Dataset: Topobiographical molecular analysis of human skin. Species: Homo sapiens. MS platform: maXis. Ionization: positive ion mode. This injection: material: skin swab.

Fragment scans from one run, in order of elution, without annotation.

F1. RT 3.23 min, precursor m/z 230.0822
91.988 | 4; 99.044 | 3; 105.034 | 25; 106.038 | 4; 107.099 | 3; 124.917 | 2; 145.020 | 3; 149.060 | 100; 150.063 | 15; 151.062 | 2; 157.111 | 2; 160.990 | 4; 175.106 | 2; 178.999 | 7; 181.078 | 3; 207.057 | 4; 209.065 | 2; 211.096 | 46; 212.099 | 11; 213.102 | 8; 215.018 | 4; 215.160 | 2

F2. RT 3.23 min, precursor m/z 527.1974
127.042 | 6; 128.059 | 6; 140.046 | 11; 143.120 | 6; 153.055 | 15; 163.045 | 6; 181.050 | 100; 182.055 | 6; 185.082 | 40; 195.068 | 6; 197.077 | 7; 199.061 | 9; 233.075 | 9; 270.994 | 6; 318.096 | 6; 325.091 | 7; 327.098 | 7; 343.102 | 26; 365.133 | 9; 425.107 | 11; 525.189 | 7; 525.236 | 9

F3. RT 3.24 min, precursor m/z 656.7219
132.105 | 57; 151.040 | 59; 169.102 | 55; 181.049 | 91; 186.125 | 77; 187.106 | 54; 189.088 | 59; 199.063 | 98; 313.161 | 62; 352.156 | 100; 353.157 | 62; 447.738 | 66; 482.247 | 66; 499.192 | 62; 499.947 | 61; 579.285 | 61; 588.313 | 68; 605.325 | 70; 606.987 | 54; 636.763 | 55; 641.170 | 70; 653.831 | 64

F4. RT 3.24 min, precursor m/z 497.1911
125.059 | 11; 139.040 | 3; 151.039 | 100; 152.042 | 12; 153.056 | 19; 154.063 | 9; 161.060 | 3; 169.050 | 23; 170.056 | 7; 184.073 | 6; 185.081 | 28; 186.086 | 7; 253.071 | 7; 275.094 | 7; 295.081 | 14; 296.079 | 3; 297.082 | 3; 297.144 | 4; 313.094 | 32; 314.093 | 4; 315.094 | 4; 497.186 | 3

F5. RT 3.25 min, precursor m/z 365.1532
105.032 | 49; 105.053 | 47; 106.040 | 51; 110.105 | 44; 122.096 | 44; 127.042 | 40; 145.063 | 47; 151.042 | 42; 162.082 | 47; 173.080 | 40; 177.058 | 47; 195.103 | 100; 229.080 | 44; 237.150 | 42; 243.094 | 42; 247.084 | 44; 261.087 | 47; 280.978 | 45; 312.096 | 49; 349.196 | 49; 362.212 | 45; 363.185 | 76

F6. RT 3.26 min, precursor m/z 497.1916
108.018 | 6; 110.036 | 5; 123.045 | 4; 125.058 | 9; 139.038 | 4; 151.039 | 100; 152.043 | 8; 153.053 | 11; 154.061 | 8; 169.050 | 27; 171.051 | 4; 185.080 | 31; 186.086 | 4; 253.071 | 4; 275.090 | 5; 293.109 | 5; 295.080 | 17; 296.084 | 5; 313.091 | 34; 314.097 | 12; 495.215 | 4; 495.264 | 4

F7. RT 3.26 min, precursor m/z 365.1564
107.086 | 50; 121.041 | 52; 137.065 | 50; 151.098 | 50; 158.082 | 59; 189.122 | 52; 195.099 | 80; 211.131 | 54; 229.073 | 52; 239.126 | 50; 247.080 | 52; 252.213 | 100; 253.206 | 54; 259.080 | 63; 310.209 | 67; 335.166 | 56; 341.834 | 67; 348.227 | 52; 349.193 | 56; 362.226 | 52; 363.114 | 52; 363.186 | 74

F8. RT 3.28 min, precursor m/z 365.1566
93.044 | 46; 98.951 | 50; 121.104 | 50; 147.075 | 42; 163.083 | 42; 176.999 | 48; 180.068 | 44; 185.078 | 54; 199.009 | 42; 201.107 | 44; 209.062 | 56; 222.056 | 52; 229.019 | 44; 236.156 | 48; 244.107 | 44; 251.081 | 42; 259.166 | 48; 276.018 | 42; 279.085 | 44; 309.167 | 100; 315.219 | 56; 349.157 | 42

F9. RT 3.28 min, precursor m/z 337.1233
95.047 | 21; 131.066 | 26; 161.093 | 19; 163.149 | 20; 175.074 | 22; 181.048 | 25; 196.061 | 22; 223.144 | 24; 240.117 | 19; 244.111 | 20; 245.159 | 20; 247.127 | 21; 251.131 | 24; 255.108 | 29; 261.132 | 20; 261.161 | 23; 267.051 | 19; 270.997 | 20; 273.158 | 23; 317.165 | 22; 335.148 | 23; 335.183 | 100

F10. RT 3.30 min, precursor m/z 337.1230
132.988 | 12; 140.094 | 10; 155.089 | 10; 157.053 | 10; 165.051 | 11; 187.066 | 15; 192.072 | 12; 193.124 | 14; 221.078 | 19; 224.054 | 15; 231.060 | 10; 233.126 | 11; 251.131 | 11; 252.125 | 10; 255.174 | 12; 267.051 | 11; 271.203 | 10; 311.183 | 10; 316.145 | 12; 331.105 | 10; 335.027 | 11; 335.183 | 100

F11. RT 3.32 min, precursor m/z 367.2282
76.016 | 3; 110.069 | 3; 115.049 | 3; 199.059 | 3; 208.120 | 3; 223.079 | 3; 225.079 | 3; 229.076 | 3; 247.071 | 3; 251.125 | 10; 264.151 | 3; 270.124 | 3; 271.092 | 3; 271.144 | 4; 307.149 | 4; 309.174 | 11; 337.689 | 3; 342.662 | 3; 349.188 | 6; 351.134 | 4; 365.136 | 100; 365.191 | 13

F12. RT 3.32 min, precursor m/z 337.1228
99.046 | 24; 100.042 | 28; 105.031 | 22; 107.016 | 24; 111.079 | 27; 151.113 | 24; 163.128 | 27; 165.128 | 27; 191.002 | 23; 221.076 | 26; 233.077 | 22; 235.091 | 24; 239.163 | 24; 243.106 | 27; 261.174 | 25; 263.082 | 23; 275.162 | 25; 279.123 | 27; 296.066 | 25; 297.062 | 25; 301.199 | 34; 335.184 | 100

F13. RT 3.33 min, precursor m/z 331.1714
105.033 | 27; 123.117 | 10; 137.058 | 16; 149.059 | 100; 150.064 | 20; 151.073 | 15; 153.072 | 14; 155.072 | 9; 163.072 | 12; 178.075 | 9; 182.066 | 15; 189.093 | 12; 193.051 | 9; 210.072 | 13; 277.178 | 18; 285.113 | 12; 287.125 | 18; 289.143 | 9; 295.193 | 9; 298.064 | 9; 313.140 | 24; 329.191 | 10

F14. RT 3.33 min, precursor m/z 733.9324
114.105 | 70; 145.102 | 65; 203.074 | 67; 211.142 | 63; 249.154 | 63; 298.143 | 60; 307.139 | 63; 312.100 | 65; 414.318 | 63; 421.234 | 60; 461.139 | 67; 475.748 | 60; 516.789 | 98; 563.050 | 63; 569.646 | 77; 579.309 | 100; 595.300 | 65; 601.293 | 93; 665.176 | 79; 690.155 | 67; 697.393 | 67; 731.245 | 63

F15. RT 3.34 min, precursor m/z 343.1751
105.034 | 34; 106.037 | 5; 117.076 | 6; 123.040 | 6; 123.166 | 6; 131.071 | 6; 132.029 | 6; 135.075 | 6; 137.061 | 8; 163.076 | 100; 164.079 | 11; 166.085 | 5; 179.109 | 6; 193.124 | 6; 207.031 | 7; 208.080 | 5; 227.169 | 6; 233.150 | 6; 272.124 | 6; 279.059 | 6; 295.099 | 7; 324.198 | 6

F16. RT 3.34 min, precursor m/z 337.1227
99.044 | 11; 105.077 | 13; 123.044 | 10; 123.082 | 10; 123.117 | 10; 153.036 | 11; 154.060 | 10; 185.089 | 13; 201.169 | 11; 217.112 | 11; 219.053 | 13; 219.103 | 12; 221.076 | 11; 265.047 | 11; 267.157 | 15; 272.922 | 11; 273.106 | 11; 279.105 | 11; 295.085 | 11; 332.137 | 11; 335.097 | 11; 335.182 | 100

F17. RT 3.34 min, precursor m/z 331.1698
105.033 | 50; 112.047 | 10; 121.076 | 8; 137.053 | 8; 147.086 | 8; 148.127 | 8; 149.060 | 100; 150.064 | 28; 183.098 | 8; 195.097 | 8; 197.050 | 8; 213.112 | 8; 215.066 | 9; 224.084 | 10; 227.067 | 8; 258.878 | 8; 262.155 | 8; 271.076 | 8; 277.177 | 26; 287.135 | 12; 307.145 | 15; 311.082 | 9

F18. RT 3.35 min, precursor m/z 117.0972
91.058 | 100; 101.061 | 100; 115.054 | 95

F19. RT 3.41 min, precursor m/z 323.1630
97.101 | 39; 119.085 | 43; 120.997 | 41; 135.082 | 41; 149.058 | 39; 149.096 | 41; 167.075 | 39; 173.093 | 39; 212.079 | 47; 225.079 | 41; 232.807 | 49; 239.117 | 43; 247.232 | 43; 257.122 | 45; 266.249 | 41; 267.269 | 41; 285.274 | 100; 285.304 | 41; 287.110 | 39; 297.138 | 41; 313.066 | 47; 321.167 | 59

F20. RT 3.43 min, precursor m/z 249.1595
93.072 | 61; 123.081 | 65; 131.087 | 84; 133.105 | 74; 149.057 | 74; 149.094 | 55; 159.121 | 71; 160.080 | 100; 165.049 | 61; 176.062 | 65; 185.099 | 65; 189.037 | 71; 191.107 | 81; 195.096 | 68; 207.140 | 81; 220.087 | 61; 221.144 | 65; 231.111 | 77; 232.083 | 74; 239.117 | 81

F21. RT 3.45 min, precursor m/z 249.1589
91.054 | 67; 113.960 | 64; 123.082 | 100; 129.048 | 51; 133.102 | 62; 135.080 | 49; 157.016 | 74; 175.068 | 64; 176.080 | 51; 177.074 | 69; 187.150 | 54; 189.086 | 62; 207.180 | 56; 212.140 | 54; 213.039 | 59; 225.088 | 62; 233.001 | 64; 233.116 | 51; 234.110 | 59; 236.040 | 67; 242.081 | 54; 247.131 | 85

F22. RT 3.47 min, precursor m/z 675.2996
105.037 | 12; 119.087 | 8; 129.101 | 10; 133.067 | 8; 137.061 | 12; 151.039 | 100; 151.072 | 12; 152.041 | 18; 163.076 | 13; 169.052 | 12; 196.072 | 9; 251.154 | 8; 313.090 | 36; 327.155 | 25; 328.167 | 11; 337.108 | 15; 338.107 | 10; 346.175 | 10; 365.136 | 51; 369.168 | 12; 369.245 | 8; 653.858 | 8

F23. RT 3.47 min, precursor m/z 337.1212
93.069 | 26; 107.060 | 26; 118.065 | 25; 122.107 | 26; 127.060 | 30; 133.029 | 32; 151.038 | 26; 157.101 | 26; 176.101 | 32; 195.143 | 26; 214.082 | 33; 235.039 | 30; 236.181 | 27; 239.062 | 26; 271.180 | 33; 280.189 | 26; 298.813 | 26; 301.216 | 29; 321.064 | 29; 332.213 | 30; 334.969 | 27; 335.185 | 100

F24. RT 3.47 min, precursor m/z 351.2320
93.032 | 33; 118.044 | 28; 128.117 | 34; 130.037 | 27; 141.070 | 29; 145.098 | 27; 145.125 | 35; 149.133 | 28; 158.118 | 52; 186.112 | 43; 195.060 | 27; 217.156 | 30; 229.130 | 32; 262.106 | 28; 271.184 | 27; 273.142 | 34; 277.086 | 27; 293.046 | 34; 321.113 | 32; 334.195 | 28; 349.161 | 100; 349.200 | 66

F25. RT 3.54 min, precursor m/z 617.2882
98.975 | 48; 107.050 | 52; 110.067 | 46; 128.090 | 52; 135.045 | 44; 143.091 | 56; 181.047 | 63; 189.129 | 46; 207.069 | 50; 209.084 | 44; 235.042 | 48; 303.155 | 46; 309.164 | 46; 317.114 | 46; 365.135 | 71; 442.750 | 50; 569.143 | 63; 597.360 | 52; 612.361 | 48; 614.247 | 100; 614.747 | 92; 615.254 | 65

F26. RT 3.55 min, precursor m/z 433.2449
107.049 | 36; 108.054 | 17; 121.065 | 14; 131.049 | 37; 133.051 | 17; 143.098 | 14; 159.082 | 17; 173.095 | 13; 187.111 | 27; 188.118 | 13; 205.081 | 12; 213.094 | 13; 213.128 | 18; 243.099 | 14; 307.169 | 100; 308.171 | 34; 349.182 | 36; 350.182 | 20; 361.177 | 29; 362.184 | 22; 379.187 | 15; 431.226 | 20

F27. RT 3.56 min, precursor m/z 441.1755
93.069 | 58; 103.071 | 55; 125.084 | 70; 143.103 | 55; 155.069 | 67; 165.061 | 67; 181.086 | 60; 190.022 | 60; 190.058 | 55; 211.061 | 65; 216.082 | 67; 225.112 | 58; 235.097 | 67; 243.102 | 65; 247.102 | 55; 264.080 | 60; 265.108 | 67; 339.090 | 55; 339.127 | 58; 401.150 | 58; 421.279 | 100; 439.263 | 85

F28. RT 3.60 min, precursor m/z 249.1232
111.041 | 47; 150.069 | 40; 160.997 | 43; 162.068 | 57; 163.075 | 43; 167.914 | 45; 169.099 | 40; 179.112 | 40; 195.063 | 57; 206.117 | 51; 215.110 | 40; 217.086 | 53; 219.015 | 49; 229.088 | 74; 229.126 | 55; 229.166 | 51; 229.223 | 55; 230.121 | 45; 230.203 | 47; 239.132 | 47; 240.095 | 53; 247.069 | 100

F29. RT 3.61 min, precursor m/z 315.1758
105.033 | 37; 107.050 | 72; 121.100 | 6; 122.038 | 6; 125.097 | 7; 133.064 | 25; 134.072 | 6; 144.030 | 6; 145.105 | 6; 149.060 | 100; 150.064 | 12; 151.067 | 6; 155.089 | 6; 177.097 | 6; 178.997 | 7; 194.048 | 6; 206.045 | 8; 256.121 | 7; 279.145 | 7; 280.132 | 8; 297.153 | 6; 313.167 | 7

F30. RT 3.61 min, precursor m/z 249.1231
92.097 | 77; 94.073 | 80; 107.059 | 97; 115.957 | 63; 130.051 | 97; 145.104 | 100; 146.111 | 80; 149.099 | 83; 151.074 | 77; 162.134 | 73; 162.989 | 97; 163.108 | 70; 165.020 | 80; 175.074 | 73; 176.997 | 63; 193.024 | 73; 205.123 | 70; 211.061 | 83; 214.175 | 70; 230.100 | 73; 233.117 | 73; 243.044 | 87

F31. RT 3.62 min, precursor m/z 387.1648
179.076 | 23; 195.066 | 16; 205.066 | 25; 222.063 | 16; 233.057 | 18; 247.075 | 29; 279.065 | 18; 291.100 | 23; 294.097 | 16; 307.097 | 36; 308.100 | 16; 309.108 | 16; 319.095 | 41; 321.099 | 16; 325.098 | 20; 337.107 | 100; 338.112 | 23; 339.123 | 46; 351.122 | 29; 352.126 | 19; 357.131 | 20; 369.133 | 69

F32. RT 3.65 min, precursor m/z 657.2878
107.048 | 13; 129.101 | 8; 133.064 | 14; 140.042 | 10; 153.053 | 13; 165.091 | 8; 177.095 | 8; 181.050 | 100; 182.056 | 20; 189.093 | 10; 199.062 | 8; 283.072 | 12; 297.147 | 15; 315.159 | 11; 321.149 | 20; 322.151 | 10; 338.110 | 8; 339.155 | 11; 343.102 | 38; 344.104 | 17; 415.140 | 8; 449.262 | 9

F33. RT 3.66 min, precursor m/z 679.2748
105.067 | 13; 107.046 | 9; 125.037 | 7; 152.972 | 7; 157.096 | 8; 169.101 | 8; 201.132 | 7; 266.151 | 7; 289.169 | 7; 337.104 | 50; 338.108 | 18; 339.101 | 9; 345.018 | 10; 351.220 | 9; 365.136 | 100; 365.185 | 21; 366.140 | 37; 367.142 | 10; 408.731 | 7; 464.994 | 9; 632.195 | 9; 639.952 | 9

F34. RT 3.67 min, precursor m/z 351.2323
105.071 | 22; 107.053 | 25; 116.998 | 24; 123.044 | 24; 141.056 | 23; 151.113 | 32; 176.112 | 23; 187.153 | 22; 193.118 | 22; 195.077 | 32; 195.104 | 22; 196.136 | 22; 215.177 | 47; 245.131 | 24; 270.052 | 22; 273.066 | 24; 294.048 | 25; 311.051 | 27; 318.979 | 23; 329.306 | 30; 331.203 | 29; 349.193 | 100

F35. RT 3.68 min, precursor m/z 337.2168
99.048 | 71; 115.056 | 68; 159.118 | 59; 173.138 | 68; 184.105 | 59; 197.897 | 56; 198.135 | 62; 215.078 | 68; 215.107 | 65; 217.150 | 56; 220.058 | 68; 221.079 | 71; 225.088 | 62; 247.127 | 62; 249.063 | 56; 249.119 | 85; 255.115 | 82; 256.087 | 85; 260.063 | 71; 317.178 | 76; 323.191 | 59; 335.181 | 100

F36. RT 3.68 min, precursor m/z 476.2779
124.081 | 58; 136.078 | 58; 145.055 | 66; 162.061 | 58; 191.074 | 58; 197.109 | 61; 200.054 | 63; 210.115 | 68; 227.130 | 63; 235.128 | 68; 251.150 | 58; 260.153 | 58; 266.168 | 66; 269.112 | 61; 280.209 | 68; 289.125 | 63; 311.089 | 63; 316.997 | 63; 359.213 | 68; 367.200 | 61; 459.222 | 100; 474.196 | 76

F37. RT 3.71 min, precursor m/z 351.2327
93.072 | 10; 103.077 | 10; 123.000 | 11; 144.070 | 11; 161.093 | 11; 163.088 | 12; 187.112 | 12; 195.103 | 18; 210.101 | 12; 213.169 | 12; 253.177 | 12; 270.127 | 11; 272.107 | 11; 291.168 | 11; 297.114 | 11; 302.097 | 11; 319.061 | 11; 320.124 | 11; 324.038 | 11; 333.207 | 11; 335.222 | 16; 349.198 | 100

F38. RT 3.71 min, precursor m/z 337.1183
119.052 | 10; 120.033 | 8; 123.080 | 9; 139.109 | 10; 163.080 | 8; 177.087 | 8; 192.897 | 10; 196.075 | 8; 202.083 | 8; 223.775 | 8; 229.022 | 8; 235.067 | 8; 249.072 | 10; 253.073 | 9; 261.158 | 8; 261.186 | 10; 277.108 | 8; 281.181 | 8; 286.706 | 8; 309.177 | 8; 321.163 | 10; 335.180 | 100

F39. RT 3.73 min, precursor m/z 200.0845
91.054 | 23; 92.056 | 5; 96.960 | 5; 98.099 | 5; 99.088 | 5; 109.101 | 17; 119.063 | 5; 134.990 | 4; 143.089 | 5; 149.096 | 7; 155.016 | 100; 155.109 | 5; 156.020 | 14; 156.981 | 6; 157.010 | 13; 164.077 | 6; 167.049 | 6; 170.088 | 7; 172.044 | 5; 173.119 | 5; 174.975 | 6; 175.969 | 5

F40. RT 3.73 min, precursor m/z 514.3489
148.083 | 7; 150.086 | 7; 173.070 | 7; 187.074 | 7; 215.127 | 100; 216.130 | 12; 231.145 | 7; 259.154 | 17; 281.115 | 10; 295.153 | 7; 303.178 | 15; 327.198 | 11; 336.131 | 8; 347.204 | 9; 391.142 | 7; 391.241 | 11; 407.213 | 7; 479.286 | 29; 480.285 | 14; 497.214 | 14; 497.294 | 51; 498.301 | 12

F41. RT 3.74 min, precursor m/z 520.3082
139.121 | 85; 156.934 | 85; 199.166 | 73; 229.097 | 70; 231.111 | 70; 277.115 | 73; 295.109 | 73; 308.118 | 70; 318.166 | 70; 321.161 | 70; 323.104 | 70; 334.093 | 79; 343.114 | 73; 353.119 | 82; 365.138 | 85; 394.239 | 70; 404.158 | 79; 480.508 | 85; 507.510 | 76; 518.195 | 70; 518.238 | 76; 518.317 | 100

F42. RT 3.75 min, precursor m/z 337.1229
103.051 | 10; 115.077 | 13; 121.026 | 11; 184.076 | 12; 185.043 | 10; 219.188 | 13; 220.108 | 14; 221.115 | 11; 231.142 | 10; 245.720 | 10; 248.003 | 13; 271.030 | 12; 277.112 | 12; 297.062 | 12; 305.173 | 11; 308.021 | 13; 317.171 | 11; 317.989 | 11; 319.224 | 11; 321.088 | 11; 323.044 | 10; 335.180 | 100

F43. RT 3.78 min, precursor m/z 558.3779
107.084 | 8; 125.094 | 15; 133.085 | 8; 177.110 | 10; 197.119 | 8; 215.128 | 100; 216.129 | 23; 259.158 | 13; 265.177 | 6; 303.182 | 19; 347.203 | 27; 348.212 | 8; 351.146 | 9; 371.229 | 8; 391.231 | 16; 479.287 | 13; 523.310 | 68; 523.573 | 6; 524.315 | 21; 541.323 | 64; 542.330 | 10; 543.323 | 7

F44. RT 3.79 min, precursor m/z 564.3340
110.069 | 39; 129.100 | 71; 132.102 | 59; 139.086 | 28; 153.054 | 60; 157.106 | 27; 207.131 | 29; 233.062 | 51; 249.028 | 26; 304.195 | 53; 335.183 | 39; 337.106 | 49; 351.081 | 31; 355.116 | 100; 365.197 | 42; 375.210 | 29; 477.202 | 27; 503.309 | 34; 531.152 | 28; 538.315 | 39; 552.607 | 34; 562.238 | 29

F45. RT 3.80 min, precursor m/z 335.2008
106.035 | 30; 107.049 | 22; 137.068 | 26; 139.072 | 24; 147.107 | 23; 149.058 | 70; 150.064 | 100; 155.081 | 52; 161.141 | 27; 172.082 | 26; 197.120 | 22; 200.068 | 22; 255.174 | 22; 259.166 | 24; 263.028 | 28; 267.100 | 27; 296.080 | 23; 299.191 | 26; 301.109 | 24; 305.166 | 30; 317.212 | 26; 333.167 | 41

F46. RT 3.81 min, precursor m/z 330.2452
105.034 | 29; 123.042 | 7; 145.100 | 7; 149.059 | 100; 150.065 | 15; 151.074 | 7; 151.111 | 6; 165.051 | 7; 179.106 | 7; 186.935 | 7; 209.117 | 26; 215.058 | 6; 234.104 | 7; 259.162 | 7; 269.050 | 7; 275.169 | 7; 295.189 | 36; 296.192 | 15; 307.895 | 7; 311.299 | 7; 328.224 | 7; 330.242 | 7

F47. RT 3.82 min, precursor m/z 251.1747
102.042 | 38; 109.098 | 42; 121.041 | 58; 123.081 | 54; 127.107 | 38; 129.046 | 54; 135.115 | 42; 151.033 | 46; 160.037 | 42; 167.078 | 50; 185.051 | 42; 189.042 | 46; 191.114 | 42; 198.081 | 44; 204.078 | 40; 209.064 | 48; 215.017 | 58; 230.076 | 42; 231.178 | 44; 235.128 | 40; 240.111 | 42; 249.146 | 100

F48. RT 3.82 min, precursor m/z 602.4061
97.102 | 17; 125.097 | 16; 129.102 | 15; 197.118 | 17; 215.128 | 100; 216.131 | 18; 231.167 | 14; 259.161 | 24; 287.086 | 11; 303.178 | 14; 347.207 | 11; 348.212 | 14; 365.136 | 14; 365.202 | 13; 391.229 | 12; 479.278 | 12; 567.337 | 40; 568.336 | 23; 577.837 | 11; 585.342 | 46; 586.354 | 31; 586.905 | 11

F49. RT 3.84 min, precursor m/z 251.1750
105.035 | 80; 109.048 | 22; 110.972 | 23; 135.080 | 23; 139.988 | 20; 167.070 | 22; 174.068 | 20; 180.073 | 22; 183.031 | 23; 187.028 | 20; 197.008 | 20; 201.047 | 20; 213.097 | 21; 233.083 | 21; 233.147 | 21; 234.150 | 21; 249.146 | 100

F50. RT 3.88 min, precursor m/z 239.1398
105.034 | 65; 106.037 | 6; 108.082 | 2; 123.046 | 2; 123.088 | 2; 124.045 | 2; 135.089 | 2; 141.096 | 2; 163.076 | 100; 164.080 | 11; 164.110 | 4; 165.083 | 3; 166.069 | 2; 175.065 | 2; 177.124 | 2; 181.088 | 3; 191.109 | 2; 192.128 | 2; 194.095 | 2; 199.767 | 2; 221.094 | 2; 237.110 | 2

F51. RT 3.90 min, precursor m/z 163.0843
101.948 | 3; 105.034 | 100; 106.038 | 10; 137.909 | 3; 143.075 | 4; 146.072 | 3

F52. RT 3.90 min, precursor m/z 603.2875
129.104 | 7; 146.041 | 5; 155.096 | 4; 160.053 | 4; 168.095 | 6; 173.080 | 5; 187.106 | 5; 250.061 | 4; 256.122 | 4; 261.110 | 23; 264.116 | 4; 264.177 | 4; 311.187 | 5; 337.697 | 5; 342.265 | 5; 350.222 | 5; 365.137 | 100; 366.138 | 35; 367.137 | 4; 369.224 | 6; 384.229 | 5; 469.696 | 5

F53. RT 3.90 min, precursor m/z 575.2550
151.038 | 6; 159.078 | 6; 224.132 | 5; 234.080 | 6; 243.202 | 6; 253.158 | 6; 261.108 | 41; 263.110 | 7; 335.183 | 5; 335.215 | 6; 337.105 | 100; 338.110 | 26; 339.108 | 8; 365.133 | 26; 387.251 | 6; 409.150 | 6; 419.127 | 5; 455.232 | 6; 479.903 | 6; 489.149 | 6; 529.316 | 6; 557.385 | 6

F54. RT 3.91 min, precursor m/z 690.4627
110.069 | 15; 129.105 | 11; 132.100 | 14; 133.089 | 12; 197.120 | 11; 201.116 | 13; 207.140 | 10; 215.127 | 100; 259.154 | 22; 271.164 | 11; 347.205 | 14; 365.134 | 12; 379.177 | 10; 435.269 | 16; 479.285 | 12; 560.840 | 11; 567.330 | 15; 609.723 | 11; 655.389 | 21; 663.856 | 10; 673.398 | 39; 674.402 | 15

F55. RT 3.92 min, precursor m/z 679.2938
111.094 | 6; 129.102 | 9; 169.081 | 7; 225.141 | 7; 226.123 | 6; 243.155 | 6; 263.147 | 6; 269.174 | 7; 335.184 | 11; 336.181 | 7; 337.106 | 46; 337.199 | 8; 338.110 | 10; 345.236 | 6; 347.216 | 6; 360.197 | 7; 363.180 | 10; 365.137 | 100; 366.140 | 21; 367.137 | 10; 662.642 | 8; 675.768 | 7

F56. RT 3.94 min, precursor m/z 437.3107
111.039 | 34; 120.085 | 24; 127.951 | 24; 129.073 | 25; 157.093 | 27; 207.143 | 23; 219.100 | 25; 227.127 | 25; 275.166 | 23; 283.199 | 23; 316.095 | 23; 321.171 | 31; 323.226 | 24; 334.242 | 32; 339.211 | 23; 404.702 | 29; 417.082 | 34; 419.231 | 37; 435.189 | 25; 435.230 | 58; 435.270 | 100; 435.434 | 25

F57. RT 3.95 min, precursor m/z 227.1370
127.073 | 36; 135.082 | 32; 145.937 | 36; 149.062 | 100; 149.095 | 38; 150.132 | 41; 155.105 | 36; 162.005 | 33; 178.096 | 45; 181.118 | 35; 184.092 | 36; 185.059 | 33; 185.101 | 42; 186.050 | 33; 191.071 | 33; 191.184 | 33; 196.097 | 38; 205.079 | 35; 208.084 | 42; 208.143 | 39; 209.157 | 36; 211.160 | 33

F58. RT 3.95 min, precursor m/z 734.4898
130.074 | 15; 197.114 | 28; 207.111 | 15; 215.127 | 100; 216.133 | 18; 221.140 | 18; 347.200 | 16; 389.238 | 14; 392.181 | 14; 466.286 | 13; 482.468 | 16; 500.806 | 15; 554.244 | 16; 635.293 | 13; 655.548 | 13; 699.232 | 14; 699.411 | 33; 701.073 | 14; 706.881 | 15; 717.436 | 21; 718.443 | 17; 721.962 | 13

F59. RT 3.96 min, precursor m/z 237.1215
105.034 | 62; 105.075 | 1; 106.036 | 4; 123.044 | 1; 127.095 | 1; 135.048 | 1; 149.060 | 1; 161.060 | 1; 163.076 | 100; 164.079 | 11; 165.090 | 1; 176.149 | 1; 194.996 | 1; 219.149 | 2; 219.177 | 1; 220.146 | 2; 235.125 | 1

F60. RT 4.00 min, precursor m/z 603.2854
132.098 | 3; 153.058 | 2; 171.085 | 3; 196.019 | 3; 203.066 | 2; 205.125 | 3; 261.110 | 29; 262.110 | 8; 304.170 | 2; 305.674 | 3; 342.220 | 2; 363.176 | 4; 365.137 | 100; 366.139 | 17; 367.138 | 6; 387.136 | 2; 397.126 | 2; 433.192 | 4; 521.673 | 2; 564.037 | 2; 598.800 | 2; 601.293 | 3

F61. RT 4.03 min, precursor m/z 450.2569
111.044 | 7; 112.047 | 1; 113.060 | 3; 127.076 | 1; 137.060 | 2; 155.070 | 11; 156.072 | 2; 173.081 | 2; 189.054 | 1; 217.107 | 1; 236.083 | 2; 389.178 | 3; 433.208 | 100; 434.211 | 24; 435.213 | 3

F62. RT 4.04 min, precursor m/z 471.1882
174.068 | 28; 181.134 | 23; 192.994 | 23; 225.109 | 23; 233.084 | 19; 236.076 | 22; 259.163 | 23; 261.109 | 100; 262.113 | 35; 292.192 | 21; 295.051 | 21; 322.080 | 24; 352.111 | 24; 352.189 | 29; 354.192 | 22; 355.660 | 21; 419.286 | 23; 446.204 | 24; 451.266 | 20; 455.279 | 20; 455.686 | 22; 468.273 | 19

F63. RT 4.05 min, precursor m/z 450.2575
99.044 | 1; 111.044 | 9; 113.060 | 2; 127.076 | 3; 137.061 | 2; 155.070 | 11; 173.081 | 5; 199.087 | 2; 217.107 | 3; 227.128 | 2; 236.082 | 3; 309.166 | 1; 389.180 | 4; 413.208 | 1; 431.194 | 3; 432.892 | 1; 433.207 | 100; 434.211 | 22; 435.032 | 1; 435.216 | 7; 436.214 | 2; 448.299 | 1
